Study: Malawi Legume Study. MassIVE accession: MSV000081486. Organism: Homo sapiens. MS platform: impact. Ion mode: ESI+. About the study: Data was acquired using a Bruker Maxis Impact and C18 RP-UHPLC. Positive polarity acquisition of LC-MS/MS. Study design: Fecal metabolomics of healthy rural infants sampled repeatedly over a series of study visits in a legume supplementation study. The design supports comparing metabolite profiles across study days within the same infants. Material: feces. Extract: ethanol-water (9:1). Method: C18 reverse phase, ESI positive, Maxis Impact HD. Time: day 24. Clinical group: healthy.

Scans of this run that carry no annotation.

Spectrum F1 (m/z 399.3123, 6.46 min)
397.269 (1000) 397.180 (793) 84.080 (673) 259.168 (655) 263.231 (638) 153.089 (603) 246.145 (586) 263.179 (569) 352.323 (552) 381.061 (517) 296.944 (500) 265.058 (483) 331.187 (483) 368.242 (466) 302.199 (431) 337.107 (431) 223.165 (414) 359.233 (414) 382.307 (414) 115.959 (397) 397.310 (397) 227.091 (379)

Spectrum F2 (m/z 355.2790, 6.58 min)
355.280 (1000) 86.061 (57) 173.091 (44) 182.115 (41) 196.131 (41) 82.944 (38) 155.101 (38) 273.010 (37) 124.950 (34) 173.130 (34) 254.112 (34) 136.121 (33) 314.336 (33) 332.308 (33) 339.218 (31) 109.100 (30) 117.071 (28) 325.295 (28) 353.238 (28) 308.285 (27) 340.323 (27) 184.075 (26)

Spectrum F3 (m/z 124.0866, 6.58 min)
124.087 (1000) 83.061 (29)

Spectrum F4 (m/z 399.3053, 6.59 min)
399.311 (1000) 383.330 (59) 275.121 (36) 127.110 (34) 97.065 (29) 107.053 (28) 347.260 (28) 296.292 (27) 171.114 (26) 397.325 (24) 210.104 (23) 85.102 (23) 293.209 (22) 332.944 (22) 218.066 (21) 288.962 (21) 362.060 (21) 321.212 (20) 321.013 (19) 343.165 (19) 335.199 (18) 151.151 (16)

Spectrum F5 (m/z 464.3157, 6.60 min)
464.317 (1000) 292.300 (522) 155.010 (212) 89.056 (146) 165.085 (130) 283.171 (130) 445.368 (120) 163.076 (101) 183.032 (101) 183.080 (101) 173.011 (98) 378.950 (98) 371.301 (95) 293.304 (92) 446.303 (92) 80.952 (89) 134.089 (89) 223.148 (89) 362.270 (89) 370.074 (82) 294.319 (79) 404.020 (79)

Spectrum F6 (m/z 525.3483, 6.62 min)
525.352 (1000) 341.300 (148) 509.377 (145) 421.270 (127) 184.073 (121) 522.346 (102) 510.045 (79) 523.253 (79) 104.107 (71) 265.174 (71) 327.200 (71) 377.355 (71) 173.023 (67) 186.122 (67) 461.024 (64) 124.997 (62) 242.046 (62) 321.980 (60) 85.101 (56) 321.217 (56) 515.359 (56) 83.086 (54)

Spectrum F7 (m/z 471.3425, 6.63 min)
471.343 (1000) 469.318 (213) 327.299 (121) 323.106 (118) 299.259 (104) 343.139 (104) 451.359 (101) 147.120 (98) 164.147 (98) 197.083 (98) 349.230 (92) 359.265 (89) 133.088 (86) 137.135 (86) 420.276 (83) 159.110 (80) 307.226 (80) 156.079 (77) 209.152 (77) 427.195 (77) 468.336 (77) 140.067 (71)

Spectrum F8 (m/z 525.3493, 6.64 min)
525.348 (1000) 341.306 (266) 509.397 (205) 342.306 (163) 155.011 (137) 184.073 (104) 327.197 (104) 81.032 (95) 133.084 (91) 354.310 (89) 284.188 (85) 251.791 (82) 215.141 (78) 173.029 (76) 99.118 (74) 508.291 (72) 522.364 (72) 510.124 (70) 303.135 (68) 117.091 (66) 168.039 (66) 381.291 (63)

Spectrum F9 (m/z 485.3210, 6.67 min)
485.325 (1000) 341.309 (354) 482.323 (308) 482.350 (308) 133.089 (277) 465.368 (277) 283.174 (272) 186.129 (256) 483.306 (256) 85.100 (251) 299.251 (246) 89.038 (210) 483.108 (210) 483.342 (205) 107.060 (195) 397.266 (190) 465.397 (190) 130.067 (179) 104.105 (164) 140.066 (144) 246.078 (138) 381.312 (138)

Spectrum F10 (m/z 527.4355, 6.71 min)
327.202 (1000) 89.058 (587) 133.087 (509) 525.351 (369) 524.372 (225) 509.400 (222) 341.306 (203) 525.855 (197) 142.023 (188) 328.207 (150) 177.115 (128) 421.274 (125) 173.125 (122) 342.322 (119) 525.424 (119) 184.069 (109) 341.183 (106) 266.181 (97) 371.233 (94) 113.131 (84) 134.090 (84) 509.303 (84)

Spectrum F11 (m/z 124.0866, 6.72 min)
124.086 (1000) 83.061 (43)

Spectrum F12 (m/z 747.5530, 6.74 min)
391.244 (1000) 392.260 (275) 392.318 (208) 358.282 (116) 355.268 (110) 711.535 (110) 394.333 (106) 184.075 (102) 729.481 (83) 391.195 (81) 553.540 (77) 393.230 (75) 712.556 (75) 729.572 (75) 290.228 (73) 195.134 (69) 283.207 (61) 357.282 (59) 399.259 (57) 201.165 (55) 353.240 (55) 395.331 (55)

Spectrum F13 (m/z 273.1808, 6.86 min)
273.180 (1000) 271.314 (225) 230.220 (171) 212.203 (130) 269.161 (119) 106.084 (96) 248.224 (96) 191.041 (92) 232.168 (92) 233.033 (92) 234.151 (92) 124.075 (89) 148.088 (85) 194.203 (85) 189.133 (82) 231.217 (82) 192.074 (75) 213.112 (75) 251.045 (72) 172.089 (65) 150.050 (58) 202.013 (58)

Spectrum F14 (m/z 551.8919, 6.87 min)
117.093 (1000) 175.130 (503) 549.292 (433) 215.145 (350) 407.309 (318) 456.296 (312) 204.155 (236) 335.001 (217) 509.300 (217) 234.188 (204) 267.985 (204) 133.084 (198) 186.116 (191) 530.791 (191) 414.309 (185) 435.231 (185) 229.113 (178) 408.293 (178) 288.874 (172) 185.990 (166) 244.165 (166) 260.093 (166)

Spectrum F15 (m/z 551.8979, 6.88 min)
175.134 (1000) 543.388 (730) 551.903 (619) 313.199 (556) 144.105 (540) 407.328 (508) 309.231 (476) 323.195 (476) 166.025 (460) 244.172 (460) 81.032 (444) 233.173 (444) 408.221 (444) 147.116 (428) 180.107 (428) 229.096 (428) 519.301 (428) 99.085 (413) 186.041 (413) 205.084 (413) 167.979 (381) 185.986 (381)

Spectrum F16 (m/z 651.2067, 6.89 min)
337.104 (1000) 338.108 (174) 508.510 (151) 339.120 (119) 338.139 (105) 509.464 (100) 562.417 (95) 395.412 (86) 509.517 (84) 631.011 (81) 392.391 (77) 249.153 (74) 519.292 (70) 649.433 (70) 509.840 (67) 647.428 (67) 133.059 (65) 378.217 (65) 87.044 (63) 151.010 (63) 175.104 (63) 551.307 (63)

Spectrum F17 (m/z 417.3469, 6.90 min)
417.351 (1000) 415.223 (167) 231.221 (134) 415.275 (134) 126.077 (113) 183.138 (99) 347.199 (99) 115.076 (97) 401.276 (91) 228.940 (89) 145.106 (81) 119.088 (75) 147.083 (75) 333.088 (75) 82.943 (73) 239.000 (73) 279.231 (70) 414.296 (70) 415.353 (70) 239.171 (67) 283.838 (67) 133.117 (65)

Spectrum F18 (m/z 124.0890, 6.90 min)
124.087 (1000) 83.061 (65) 84.040 (20)

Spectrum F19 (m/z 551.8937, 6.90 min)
81.070 (1000) 175.132 (979) 351.245 (894) 117.088 (851) 311.198 (787) 362.139 (724) 225.108 (702) 255.155 (702) 196.946 (681) 368.264 (638) 186.111 (617) 215.150 (617) 329.150 (617) 471.336 (575) 175.011 (553) 327.215 (553) 165.044 (532) 230.142 (532) 233.175 (532) 298.171 (532) 355.306 (532) 433.302 (532)

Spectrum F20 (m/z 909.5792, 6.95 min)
909.577 (1000) 863.568 (198) 906.630 (118) 905.630 (109) 121.105 (76) 311.320 (76) 432.229 (72) 405.295 (66) 80.951 (64) 597.957 (62) 907.617 (62) 545.364 (60) 129.957 (54) 302.896 (54) 337.098 (54) 139.069 (52) 864.575 (52) 888.140 (52) 355.040 (49) 193.097 (47) 317.075 (47) 593.220 (47)

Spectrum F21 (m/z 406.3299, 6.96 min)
406.331 (1000) 149.104 (114) 360.227 (98) 184.073 (94) 86.990 (69) 288.835 (69) 184.096 (65) 191.106 (65) 149.021 (62) 189.128 (62) 194.127 (60) 287.243 (60) 136.073 (54) 383.253 (54) 224.164 (51) 369.951 (51) 169.096 (45) 281.100 (45) 367.136 (45) 374.160 (45) 371.225 (42) 113.131 (40)

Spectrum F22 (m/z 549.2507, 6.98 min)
549.250 (1000) 493.269 (160) 522.260 (127) 184.073 (111) 406.330 (107) 433.222 (104) 521.267 (93) 313.077 (88) 406.228 (88) 420.267 (88) 461.195 (86) 461.276 (83) 273.176 (74) 299.155 (69) 391.198 (69) 405.193 (69) 423.197 (69) 209.134 (67) 546.279 (67) 359.186 (65) 432.178 (62) 189.982 (60)

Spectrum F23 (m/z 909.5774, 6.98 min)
909.577 (1000) 905.632 (266) 863.569 (159) 805.551 (148) 905.553 (148) 907.649 (105) 87.045 (75) 506.955 (75) 747.443 (75) 413.289 (73) 531.243 (70) 761.533 (70) 177.105 (67) 291.928 (67) 333.147 (67) 358.283 (67) 397.035 (67) 847.651 (67) 161.081 (65) 184.070 (65) 388.028 (65) 518.805 (65)

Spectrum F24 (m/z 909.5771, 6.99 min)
909.579 (1000) 806.525 (83) 905.624 (72) 734.265 (70) 906.636 (68) 845.052 (66) 853.372 (64) 863.565 (57) 398.314 (53) 492.315 (53) 783.444 (53) 252.210 (50) 345.236 (50) 615.323 (50) 474.325 (48) 864.586 (48) 281.025 (46) 339.336 (46) 514.211 (46) 540.249 (46) 643.533 (44) 231.176 (42)

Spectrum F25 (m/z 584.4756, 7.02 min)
584.474 (1000) 89.061 (461) 133.091 (407) 371.226 (402) 183.118 (338) 199.152 (265) 221.156 (235) 389.265 (230) 119.083 (196) 194.968 (196) 117.070 (186) 177.110 (181) 165.091 (176) 559.335 (176) 313.201 (162) 184.131 (157) 516.295 (157) 547.379 (157) 237.924 (152) 330.216 (152) 414.251 (152) 505.335 (152)

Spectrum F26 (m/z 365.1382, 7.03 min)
365.141 (1000) 317.216 (85) 125.098 (75) 87.047 (70) 137.131 (68) 363.260 (68) 146.095 (60) 319.292 (58) 155.009 (53) 363.054 (53) 187.083 (50) 333.116 (50) 363.159 (50) 337.144 (48) 151.074 (45) 213.020 (45) 163.149 (43)

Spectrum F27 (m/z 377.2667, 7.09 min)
377.268 (1000) 149.058 (159) 375.266 (87) 187.064 (81) 123.100 (78) 207.087 (78) 375.337 (78) 369.713 (75) 248.239 (73) 163.144 (70) 184.074 (67) 334.167 (67) 236.239 (61) 86.105 (56) 120.078 (56) 249.154 (56) 339.222 (56) 133.099 (50) 309.006 (50) 375.198 (47) 321.156 (45) 359.342 (45)

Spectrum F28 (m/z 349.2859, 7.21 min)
179.144 (1000) 123.081 (196) 293.214 (167) 331.266 (75) 180.145 (63) 294.215 (54) 121.103 (48) 95.073 (44) 332.268 (44)

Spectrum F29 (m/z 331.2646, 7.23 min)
331.266 (1000) 149.063 (949) 133.102 (229) 147.118 (209) 329.158 (188) 161.133 (178) 131.087 (140) 255.127 (130) 203.180 (127) 173.096 (123) 217.162 (113) 135.118 (106) 80.931 (103) 190.000 (103) 204.167 (103) 231.133 (96) 137.099 (89) 205.125 (89) 315.129 (89) 111.121 (86) 189.161 (86) 98.074 (82)

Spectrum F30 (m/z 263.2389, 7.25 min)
263.240 (1000) 123.117 (198) 245.227 (198) 133.097 (173) 165.165 (132) 163.152 (126) 109.101 (101) 147.114 (97) 179.185 (97) 149.132 (88) 245.101 (88) 123.079 (82) 168.066 (82) 180.180 (82) 175.148 (79) 107.085 (76) 135.120 (72) 167.147 (72) 95.088 (66) 121.102 (66) 151.149 (50)

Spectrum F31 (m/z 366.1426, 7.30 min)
366.141 (1000) 180.989 (578) 101.070 (500) 165.059 (453) 196.072 (453) 184.070 (422) 199.152 (406) 300.222 (390) 168.040 (375) 111.115 (328) 319.255 (328) 242.852 (313) 123.041 (297) 305.245 (297) 315.130 (297) 322.133 (297) 337.202 (281) 364.183 (281) 206.109 (250) 225.129 (250)

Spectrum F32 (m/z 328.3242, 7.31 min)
328.324 (1000) 310.319 (114) 311.311 (53) 109.100 (47) 207.122 (43) 203.906 (35) 242.939 (31) 191.022 (30) 326.381 (25) 169.196 (24) 283.174 (23) 152.085 (21) 206.104 (21) 260.933 (21) 201.123 (20) 326.264 (20) 233.077 (19) 181.082 (18) 237.224 (17) 268.274 (17) 291.268 (17) 300.296 (17)

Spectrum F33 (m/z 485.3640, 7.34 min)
485.367 (1000) 313.276 (106) 300.282 (58) 155.015 (44) 483.264 (39) 299.257 (33) 483.336 (33) 386.064 (31) 128.954 (30) 203.124 (30) 441.337 (30) 337.259 (28) 196.112 (25) 385.174 (25) 475.284 (25) 149.044 (24) 168.036 (24) 371.335 (24) 467.350 (24) 341.302 (23) 230.042 (23) 233.193 (23)

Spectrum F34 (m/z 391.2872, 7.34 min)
391.285 (1000) 389.246 (174) 95.076 (116) 136.032 (116) 326.224 (110) 155.014 (106) 223.127 (103) 101.067 (97) 343.158 (94) 337.105 (87) 335.192 (84) 363.219 (74) 184.073 (71) 389.191 (71) 109.104 (65) 187.074 (65) 218.967 (55) 284.053 (55) 297.164 (55) 325.978 (55) 133.025 (52) 244.118 (52)

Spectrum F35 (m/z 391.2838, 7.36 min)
391.285 (1000) 303.231 (117) 348.338 (80) 325.236 (63) 86.076 (61) 155.014 (59) 379.758 (54) 166.088 (52) 161.135 (50) 86.098 (48) 369.856 (48) 375.242 (48) 164.929 (40) 322.886 (40) 353.176 (38) 153.058 (36) 184.081 (36) 228.110 (36) 337.106 (36) 86.988 (34) 239.247 (34) 389.264 (33)

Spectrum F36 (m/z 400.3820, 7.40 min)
400.383 (1000) 382.372 (895) 383.376 (395) 116.109 (152) 383.339 (146) 95.088 (142) 364.349 (140) 302.298 (111) 267.292 (109) 302.321 (109) 382.331 (82) 98.106 (74) 266.275 (74) 284.298 (72) 384.377 (70) 184.082 (68) 365.362 (66) 116.053 (62) 382.285 (60) 261.109 (56) 143.011 (54) 245.134 (54)

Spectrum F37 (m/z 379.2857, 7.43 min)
379.285 (1000) 118.088 (106) 291.140 (96) 179.102 (64) 93.055 (59) 95.081 (59) 195.126 (59) 97.027 (57) 377.253 (54) 148.008 (52) 267.122 (52) 115.960 (49) 305.250 (49) 355.209 (49) 307.323 (47) 235.085 (44) 286.162 (44) 361.158 (39)

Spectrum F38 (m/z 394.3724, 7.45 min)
264.269 (1000) 394.374 (384) 252.268 (225) 265.273 (201) 392.302 (101) 170.997 (79) 159.111 (74) 132.104 (71) 195.102 (71) 372.198 (71) 388.233 (71) 156.013 (66) 291.132 (66) 130.123 (63) 266.276 (63) 272.155 (63) 357.236 (63) 377.325 (63) 377.378 (63) 112.021 (61) 332.169 (61) 264.223 (56)

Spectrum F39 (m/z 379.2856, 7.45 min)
379.288 (1000) 377.271 (117) 151.100 (114) 265.237 (98) 111.082 (88) 334.304 (86) 319.201 (74) 331.158 (71) 311.164 (69) 118.091 (64) 165.019 (62) 343.341 (60) 147.010 (57) 177.037 (57) 264.280 (57) 339.172 (57) 339.208 (57) 377.190 (57) 135.114 (50) 195.972 (50) 282.277 (50) 81.070 (48)

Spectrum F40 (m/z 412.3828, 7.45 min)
264.271 (1000) 394.373 (333) 265.276 (156) 282.281 (149) 395.375 (115) 252.273 (61) 376.366 (44)

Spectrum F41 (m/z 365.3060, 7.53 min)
365.307 (1000) 363.299 (155) 363.184 (146) 95.085 (89) 328.715 (89) 363.215 (89) 113.062 (66) 137.055 (66) 90.976 (64) 179.106 (64) 243.095 (61) 152.014 (59) 124.993 (57) 348.204 (57) 127.133 (54) 158.963 (54) 307.189 (54) 337.698 (54) 265.143 (52) 347.312 (52) 165.099 (49) 192.115 (49)

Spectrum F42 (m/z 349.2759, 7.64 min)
349.276 (1000) 89.059 (88) 287.169 (61) 219.864 (56) 202.080 (47) 333.309 (47) 231.129 (45) 160.121 (41) 94.072 (39) 98.104 (38) 233.237 (36) 247.145 (32) 187.892 (31) 239.134 (29)

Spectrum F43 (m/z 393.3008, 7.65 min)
393.303 (1000) 391.320 (239) 327.223 (82) 123.083 (72) 133.085 (68) 333.170 (68) 283.214 (66) 233.122 (64) 76.039 (62) 291.132 (62) 358.095 (60) 140.067 (56) 183.868 (56) 109.093 (54) 177.114 (52) 197.079 (52) 86.094 (47) 376.166 (47) 137.134 (43) 189.013 (43) 295.114 (43) 377.339 (43)

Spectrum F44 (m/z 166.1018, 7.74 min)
166.100 (1000) 124.088 (778) 138.075 (66) 84.069 (54) 107.921 (47) 149.026 (44) 138.055 (43) 125.088 (41) 107.087 (39) 108.057 (38)

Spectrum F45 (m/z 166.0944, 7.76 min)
124.088 (1000) 125.070 (236) 151.012 (131) 149.070 (106) 107.063 (68) 162.010 (68) 138.104 (62) 148.086 (58) 121.101 (56) 122.076 (54) 84.048 (48) 126.072 (48) 81.046 (44) 149.041 (41)

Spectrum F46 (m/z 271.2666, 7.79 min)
230.146 (1000) 230.128 (875) 125.095 (775) 89.059 (750) 107.074 (725) 164.155 (725) 195.009 (700) 219.174 (675) 129.072 (650) 121.084 (625) 85.103 (600) 231.128 (550) 139.111 (525) 149.071 (525) 213.114 (500) 113.060 (450) 100.113 (400)

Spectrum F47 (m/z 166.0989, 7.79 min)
124.089 (1000) 166.100 (743) 125.083 (86) 149.060 (47)

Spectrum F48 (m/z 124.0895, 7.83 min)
124.088 (1000) 83.062 (30) 107.062 (17) 83.930 (10)

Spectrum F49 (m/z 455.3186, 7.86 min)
455.314 (1000) 453.346 (157) 229.058 (150) 331.234 (127) 267.165 (108) 81.071 (101) 175.145 (98) 229.131 (98) 242.852 (95) 138.064 (88) 396.178 (88) 372.255 (85) 216.071 (82) 216.926 (82) 415.297 (82) 452.324 (82) 453.264 (82) 305.237 (78) 414.728 (78) 427.349 (75) 439.381 (75) 121.101 (72)

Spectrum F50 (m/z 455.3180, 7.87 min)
455.317 (1000) 247.093 (142) 354.350 (111) 101.074 (100) 141.075 (100) 343.030 (84) 101.060 (79) 166.090 (74) 193.027 (74) 197.197 (74) 140.072 (69) 173.070 (69) 359.289 (69) 370.226 (66) 431.247 (66) 157.093 (61) 388.863 (61) 452.317 (61) 453.296 (61) 80.948 (55) 216.002 (55) 453.370 (55)

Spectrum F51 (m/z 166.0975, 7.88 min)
124.089 (1000) 166.098 (913) 125.091 (123) 125.073 (85) 148.088 (85) 150.073 (80) 139.899 (74) 81.876 (65) 84.046 (62) 102.949 (54)

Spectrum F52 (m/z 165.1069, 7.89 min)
124.087 (1000) 82.946 (116) 141.980 (95) 142.966 (95) 83.062 (92) 119.964 (88) 148.086 (85) 84.036 (82) 108.069 (82) 125.072 (61) 159.978 (61) 125.091 (54)

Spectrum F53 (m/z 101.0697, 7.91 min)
101.072 (1000) 83.086 (119)

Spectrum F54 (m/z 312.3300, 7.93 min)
312.329 (1000) 270.283 (150) 88.079 (90) 181.080 (62) 285.175 (62) 149.061 (57) 129.067 (49) 242.855 (46) 241.800 (44) 257.256 (44) 89.083 (42) 206.084 (42) 82.958 (41) 137.059 (39) 141.863 (37) 189.120 (37) 223.094 (36) 267.238 (36) 244.839 (34) 105.032 (33) 183.067 (31) 169.016 (29)

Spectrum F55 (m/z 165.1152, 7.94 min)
124.089 (1000) 125.077 (130) 83.060 (116) 148.086 (74) 84.051 (62) 120.084 (47)

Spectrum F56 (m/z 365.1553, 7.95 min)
90.975 (1000) 226.953 (875) 233.123 (687) 275.163 (625) 307.155 (583) 229.098 (521) 101.062 (500) 363.177 (500) 123.120 (479) 137.136 (479) 193.078 (458) 164.921 (437) 80.950 (417) 151.103 (417) 185.098 (396) 189.166 (396) 235.136 (375)

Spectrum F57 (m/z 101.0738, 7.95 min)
101.072 (1000) 83.086 (47)

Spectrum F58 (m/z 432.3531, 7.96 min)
166.088 (1000) 120.080 (436) 226.953 (186) 432.356 (118) 309.143 (108) 166.048 (105) 113.067 (95) 241.101 (95) 353.201 (95) 430.350 (95) 145.103 (88) 117.962 (81) 167.095 (81) 283.036 (81) 199.077 (74) 253.933 (74) 317.972 (74) 263.127 (71) 352.752 (71) 134.071 (68) 365.143 (68) 95.083 (64)

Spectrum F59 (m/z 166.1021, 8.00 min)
166.100 (1000) 124.088 (721) 125.089 (109) 107.060 (65) 125.073 (52) 84.044 (46) 148.097 (46) 107.968 (35) 107.090 (34) 83.062 (33)

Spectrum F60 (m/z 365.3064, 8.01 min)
365.310 (1000) 158.968 (602) 309.126 (495) 226.956 (408) 252.882 (388) 363.281 (388) 363.199 (282) 312.257 (272) 350.297 (272) 152.012 (252) 184.905 (252) 244.115 (243) 363.256 (243) 272.104 (233) 135.072 (223) 195.982 (223) 226.086 (223) 225.075 (204) 300.823 (204) 268.222 (194) 188.147 (175) 350.016 (165)
